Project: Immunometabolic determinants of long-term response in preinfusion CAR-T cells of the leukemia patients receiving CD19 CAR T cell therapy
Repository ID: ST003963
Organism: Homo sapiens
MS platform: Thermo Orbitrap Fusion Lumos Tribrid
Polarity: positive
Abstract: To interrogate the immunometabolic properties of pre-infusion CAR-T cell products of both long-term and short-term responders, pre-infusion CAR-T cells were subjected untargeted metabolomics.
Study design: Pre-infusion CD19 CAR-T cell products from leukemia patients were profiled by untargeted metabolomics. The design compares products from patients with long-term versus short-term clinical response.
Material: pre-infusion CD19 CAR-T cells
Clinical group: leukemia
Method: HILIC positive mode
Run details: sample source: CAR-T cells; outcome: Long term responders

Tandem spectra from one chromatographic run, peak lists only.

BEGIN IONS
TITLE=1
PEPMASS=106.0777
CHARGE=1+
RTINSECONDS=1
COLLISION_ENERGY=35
65.039 72
91.054 999
106.078 84
END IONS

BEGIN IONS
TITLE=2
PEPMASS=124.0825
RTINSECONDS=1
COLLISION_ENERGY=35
82.053 547
83.050 163
83.056 999
83.060 269
END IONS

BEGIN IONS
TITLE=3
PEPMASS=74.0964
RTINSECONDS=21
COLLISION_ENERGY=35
56.049 8
74.096 999
END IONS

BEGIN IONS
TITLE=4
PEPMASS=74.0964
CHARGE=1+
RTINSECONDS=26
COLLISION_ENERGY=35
53.013 6
74.096 999
END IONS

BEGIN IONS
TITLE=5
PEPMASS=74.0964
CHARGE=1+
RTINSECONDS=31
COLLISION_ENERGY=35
56.049 6
74.096 999
END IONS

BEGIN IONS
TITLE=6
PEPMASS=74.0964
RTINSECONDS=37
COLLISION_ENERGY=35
56.049 7
74.096 999
END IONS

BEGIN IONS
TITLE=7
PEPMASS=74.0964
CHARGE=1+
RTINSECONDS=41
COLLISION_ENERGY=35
56.049 8
74.096 999
END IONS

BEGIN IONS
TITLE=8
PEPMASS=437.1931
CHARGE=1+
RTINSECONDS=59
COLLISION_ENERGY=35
303.121 18
437.194 999
END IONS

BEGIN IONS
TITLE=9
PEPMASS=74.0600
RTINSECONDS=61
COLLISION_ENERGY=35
56.050 41
74.060 999
END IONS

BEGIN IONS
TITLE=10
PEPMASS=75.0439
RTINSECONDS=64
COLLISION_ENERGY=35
53.013 117
75.044 999
END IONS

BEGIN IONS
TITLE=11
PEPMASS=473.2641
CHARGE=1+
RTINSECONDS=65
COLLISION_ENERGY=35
73.085 999
146.041 910
354.895 885
449.912 969
END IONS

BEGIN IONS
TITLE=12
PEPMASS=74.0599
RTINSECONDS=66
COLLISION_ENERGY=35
60.044 7
74.060 999
END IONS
